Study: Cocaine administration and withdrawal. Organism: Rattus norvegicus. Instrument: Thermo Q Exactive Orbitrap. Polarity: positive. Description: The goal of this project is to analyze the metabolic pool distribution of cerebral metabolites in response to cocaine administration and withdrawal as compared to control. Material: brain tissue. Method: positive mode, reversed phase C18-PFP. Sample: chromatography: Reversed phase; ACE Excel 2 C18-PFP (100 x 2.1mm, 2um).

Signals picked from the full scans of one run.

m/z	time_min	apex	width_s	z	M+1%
881.6	2.86	4.5e4	3	-	-
251.2	2.86	3.3e4	4	-	-
509.3	2.86	1.2e5	2	-	-
717.4	2.86	9.3e4	3	-	-
868.1	2.86	7.9e4	4	-	-
574.0	2.86	6.7e4	4	-	-
603.0	2.86	3.9e4	2	-	-
735.4	2.86	3.7e4	8	-	-
461.2	2.86	3.5e4	3	-	-
898.1	2.86	3.5e4	5	-	-
981.1	2.86	3.4e4	10	1	94
305.2	2.86	3.3e4	2	-	-
668.4	2.86	3.2e4	16	-	-
890.7	2.87	1.2e5	2	-	-
236.1	2.87	1.1e5	2	-	-
809.1	2.87	7.9e4	5	-	-
630.4	2.87	6.4e4	2	1	58
636.7	2.87	6.0e4	4	-	-
281.3	2.87	5.2e4	2	-	-
915.9	2.87	5.2e4	3	-	-
538.1	2.87	4.7e4	2	-	-
806.7	2.87	4.6e4	3	-	-
929.1	2.87	3.5e4	6	-	-
546.9	2.88	1.0e5	3	-	-
901.3	2.88	8.5e4	2	-	-
846.8	2.88	8.4e4	5	-	-
397.1	2.88	6.3e4	2	-	-
495.2	2.88	5.3e4	4	-	-
888.1	2.88	4.9e4	4	-	-
152.2	2.88	4.9e4	11	-	-
633.4	2.88	4.5e4	3	-	-
314.2	2.88	4.5e4	3	-	-
913.3	2.88	4.1e4	4	-	-
209.2	2.88	3.9e4	9	-	-
659.7	2.88	3.6e4	2	-	-
999.6	2.88	3.5e4	4	-	-
830.1	2.88	3.5e4	6	-	-
521.3	2.88	3.4e4	2	-	-
529.0	2.88	1.5e5	3	1	24
605.5	2.88	1.4e5	6	1	30
